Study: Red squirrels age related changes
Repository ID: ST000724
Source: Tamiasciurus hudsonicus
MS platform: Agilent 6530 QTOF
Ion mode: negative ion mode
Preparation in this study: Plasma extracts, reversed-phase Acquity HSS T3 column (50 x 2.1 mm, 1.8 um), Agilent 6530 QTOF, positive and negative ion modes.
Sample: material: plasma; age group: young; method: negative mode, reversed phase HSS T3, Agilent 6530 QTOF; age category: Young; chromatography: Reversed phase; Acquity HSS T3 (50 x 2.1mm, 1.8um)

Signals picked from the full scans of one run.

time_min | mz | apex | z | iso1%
22.74 | 697.437 | 1.8e3 | - | -
22.74 | 603.436 | 1.5e3 | 1 | 37
22.74 | 724.406 | 1.4e3 | - | -
22.74 | 725.408 | 1.3e3 | - | -
22.74 | 385.196 | 1.0e3 | - | -
22.75 | 422.133 | 2.8e3 | 1 | 44
22.75 | 439.207 | 2.2e3 | - | -
22.75 | 907.674 | 1.9e3 | 1 | 58
22.75 | 674.443 | 1.8e3 | - | -
22.75 | 852.610 | 1.6e3 | 1 | 56
22.75 | 938.578 | 1.6e3 | 1 | 72
22.75 | 732.420 | 1.5e3 | - | -
22.75 | 682.393 | 1.5e3 | 1 | 69
22.75 | 438.204 | 1.3e3 | - | -
22.75 | 677.389 | 1.1e3 | - | -
22.75 | 923.633 | 1.0e3 | - | -
22.75 | 975.666 | 1.0e3 | - | -
22.75 | 420.320 | 9.9e2 | - | -
22.76 | 828.609 | 6.1e3 | 1 | 51
22.76 | 883.677 | 4.2e3 | - | -
22.76 | 559.471 | 4.0e3 | 1 | 46
22.76 | 658.392 | 3.7e3 | - | -
22.76 | 700.400 | 3.7e3 | 1 | 71
22.76 | 663.393 | 3.6e3 | 1 | 67
22.76 | 405.176 | 3.5e3 | - | -
22.76 | 431.317 | 3.3e3 | 1 | 35
22.76 | 466.168 | 3.3e3 | - | -
22.76 | 659.396 | 2.7e3 | 1 | 38
22.76 | 717.433 | 2.5e3 | 1 | 67
22.76 | 459.293 | 2.3e3 | - | -
22.76 | 639.414 | 2.3e3 | - | -
22.76 | 640.405 | 2.2e3 | 1 | 64
22.76 | 179.056 | 2.0e3 | - | -
22.76 | 877.659 | 2.0e3 | - | -
22.76 | 433.176 | 1.9e3 | - | -
22.76 | 136.889 | 1.7e3 | - | -
22.76 | 698.623 | 1.7e3 | 1 | 45
22.76 | 425.159 | 1.4e3 | - | -
22.76 | 377.165 | 1.4e3 | - | -
22.76 | 746.437 | 1.3e3 | - | -
22.76 | 707.407 | 1.3e3 | - | -
22.76 | 396.147 | 1.3e3 | - | -
22.76 | 676.395 | 1.3e3 | - | -
22.76 | 964.613 | 1.2e3 | - | -
22.76 | 375.222 | 1.2e3 | - | -
22.76 | 684.419 | 1.1e3 | - | -
22.76 | 441.296 | 1.1e3 | - | -
22.76 | 750.396 | 1.1e3 | - | -
22.76 | 747.442 | 1.1e3 | - | -
22.77 | 661.399 | 5.2e3 | - | -
22.77 | 584.351 | 4.9e3 | 1 | 38
22.77 | 694.428 | 3.0e3 | 1 | 59
22.77 | 653.369 | 2.4e3 | - | -
22.77 | 442.160 | 2.1e3 | - | -
22.77 | 394.183 | 2.1e3 | - | -
22.77 | 424.158 | 1.9e3 | - | -
22.77 | 729.388 | 1.2e3 | - | -
22.77 | 444.153 | 1.2e3 | - | -
22.77 | 414.129 | 1.1e3 | - | -
22.77 | 755.414 | 1.1e3 | - | -
22.77 | 754.400 | 1.0e3 | - | -
22.78 | 662.388 | 4.3e3 | - | -
22.78 | 387.254 | 4.2e3 | 1 | 26
22.78 | 651.375 | 2.9e3 | - | -
22.78 | 483.195 | 2.6e3 | - | -
22.78 | 409.103 | 1.8e3 | - | -
22.79 | 417.136 | 5.1e3 | - | -
22.79 | 408.161 | 4.5e3 | - | -
22.79 | 467.169 | 1.8e3 | 1 | 34
22.79 | 704.341 | 1.7e3 | - | -
22.79 | 652.369 | 1.6e3 | - | -
22.79 | 431.181 | 1.3e3 | - | -
22.79 | 457.146 | 1.2e3 | - | -
22.79 | 816.609 | 1.2e3 | 1 | 74
22.79 | 469.274 | 1.1e3 | - | -
22.79 | 443.317 | 4.5e3 | 1 | 27
22.79 | 453.356 | 2.0e3 | - | -
22.79 | 540.333 | 1.8e3 | - | -
22.79 | 399.325 | 1.4e3 | - | -
22.79 | 341.271 | 1.3e3 | - | -
22.79 | 583.168 | 1.1e3 | - | -
22.79 | 674.425 | 1.0e3 | - | -
22.79 | 450.179 | 1.0e3 | - | -
22.79 | 418.148 | 1.0e3 | - | -
22.81 | 627.405 | 4.3e3 | 1 | 47
22.81 | 925.630 | 2.1e3 | 1 | 75
22.81 | 541.458 | 1.8e3 | - | -
22.81 | 119.908 | 1.6e3 | - | -
22.82 | 531.430 | 4.6e3 | 1 | 42
22.83 | 552.368 | 5.8e3 | 1 | 37
22.83 | 532.302 | 4.7e3 | 1 | 27
22.83 | 397.227 | 1.4e3 | - | -
22.83 | 268.236 | 1.3e3 | - | -
22.83 | 148.933 | 1.2e3 | - | -
22.83 | 564.244 | 1.2e3 | - | -
22.83 | 987.676 | 1.1e3 | - | -
22.83 | 542.338 | 1.1e3 | - | -
22.83 | 512.201 | 1.0e3 | - | -
22.84 | 467.316 | 3.9e3 | - | -
22.84 | 192.928 | 2.1e3 | - | -
22.84 | 173.958 | 1.7e3 | - | -
22.84 | 600.296 | 1.3e3 | - | -
22.84 | 440.189 | 1.3e3 | - | -
22.84 | 654.313 | 1.2e3 | - | -
22.84 | 182.900 | 1.0e3 | - | -
22.84 | 217.952 | 6.3e3 | 1 | 18
22.84 | 433.331 | 4.7e3 | 1 | 34
22.84 | 494.326 | 3.9e3 | - | -
22.84 | 299.258 | 3.3e3 | - | -
22.84 | 146.925 | 2.5e3 | - | -
22.84 | 508.272 | 2.5e3 | - | -
22.84 | 718.354 | 2.3e3 | 1 | 42
22.84 | 640.336 | 2.3e3 | - | -
22.84 | 312.171 | 1.9e3 | - | -
22.84 | 231.933 | 1.8e3 | - | -
22.84 | 370.244 | 1.7e3 | - | -
22.84 | 560.327 | 1.7e3 | - | -
22.84 | 138.893 | 1.6e3 | - | -
22.84 | 446.212 | 1.3e3 | - | -
22.84 | 522.353 | 1.2e3 | - | -
22.84 | 194.925 | 1.1e3 | - | -
22.84 | 930.539 | 1.1e3 | 1 | 50
22.84 | 242.943 | 1.1e3 | - | -
22.84 | 835.529 | 1.1e3 | - | -
22.84 | 708.324 | 1.0e3 | - | -
22.84 | 712.340 | 1.0e3 | - | -
22.85 | 368.247 | 4.3e3 | - | -
22.85 | 283.263 | 1.6e3 | - | -
22.85 | 474.207 | 1.3e3 | - | -
22.85 | 449.311 | 1.1e3 | - | -
22.85 | 496.340 | 1.0e3 | - | -
22.86 | 445.209 | 1.3e3 | - | -
22.87 | 442.167 | 3.8e3 | - | -
22.87 | 544.353 | 2.8e3 | 1 | 35
22.87 | 615.396 | 2.5e3 | 1 | 42
22.87 | 622.376 | 2.1e3 | 1 | 50
22.87 | 431.194 | 1.5e3 | - | -
22.87 | 636.418 | 1.3e3 | - | -
22.88 | 134.893 | 5.4e3 | - | -
22.88 | 848.655 | 4.4e3 | 1 | 61
22.88 | 534.318 | 3.3e3 | - | -
22.88 | 611.397 | 2.6e3 | - | -
22.88 | 128.949 | 2.5e3 | - | -
22.88 | 98.939 | 1.9e3 | - | -
22.88 | 468.332 | 1.7e3 | - | -
22.88 | 628.392 | 1.5e3 | - | -
22.88 | 412.127 | 1.5e3 | - | -
22.88 | 832.604 | 1.4e3 | - | -
22.88 | 681.390 | 1.4e3 | - | -
22.88 | 624.430 | 1.4e3 | - | -
22.88 | 481.323 | 1.3e3 | - | -
22.88 | 115.920 | 1.3e3 | - | -
22.88 | 641.423 | 1.2e3 | - | -
22.88 | 256.380 | 1.2e3 | - | -
22.88 | 504.174 | 1.1e3 | - | -
22.88 | 637.520 | 1.0e3 | - | -
22.88 | 524.289 | 1.0e3 | - | -
22.88 | 682.409 | 1.0e3 | - | -
22.89 | 684.445 | 5.0e3 | 1 | 53
22.89 | 583.468 | 5.0e3 | 1 | 43
22.89 | 652.403 | 4.7e3 | 1 | 61
22.89 | 365.226 | 4.6e3 | - | -
22.89 | 644.412 | 4.5e3 | - | -
22.89 | 418.159 | 4.3e3 | 1 | 32
22.89 | 823.632 | 4.3e3 | 1 | 58
22.89 | 669.428 | 4.1e3 | - | -
22.89 | 291.208 | 4.0e3 | - | -
22.89 | 337.152 | 4.0e3 | 1 | 24
22.89 | 670.429 | 3.9e3 | - | -
22.89 | 381.178 | 3.7e3 | - | -
22.89 | 400.160 | 3.5e3 | 1 | 35
22.89 | 811.677 | 3.4e3 | - | -
22.89 | 511.473 | 3.4e3 | 1 | 39
22.89 | 688.437 | 3.2e3 | 1 | 64
22.89 | 873.644 | 3.2e3 | 1 | 50
22.89 | 341.225 | 3.0e3 | - | -
22.89 | 663.413 | 3.0e3 | 1 | 50
22.89 | 432.142 | 2.9e3 | - | -
22.89 | 607.457 | 2.7e3 | - | -
22.89 | 384.259 | 2.7e3 | - | -
22.89 | 879.663 | 2.7e3 | - | -
22.89 | 764.616 | 2.6e3 | 1 | 49
22.89 | 424.148 | 2.5e3 | - | -
22.89 | 668.410 | 2.1e3 | - | -
22.89 | 591.420 | 2.1e3 | - | -
22.89 | 722.436 | 2.0e3 | 1 | 51
22.89 | 409.166 | 2.0e3 | - | -
22.89 | 592.407 | 1.8e3 | - | -
22.89 | 449.165 | 1.8e3 | - | -
22.89 | 390.130 | 1.7e3 | - | -
22.89 | 441.234 | 1.7e3 | - | -
22.89 | 726.397 | 1.7e3 | - | -
22.89 | 947.651 | 1.7e3 | - | -
22.89 | 371.161 | 1.7e3 | - | -
22.89 | 805.658 | 1.6e3 | - | -
22.89 | 659.408 | 1.6e3 | - | -
22.89 | 727.391 | 1.6e3 | - | -
22.89 | 502.184 | 1.6e3 | - | -
22.89 | 381.107 | 1.5e3 | - | -
22.89 | 706.407 | 1.5e3 | 1 | 57
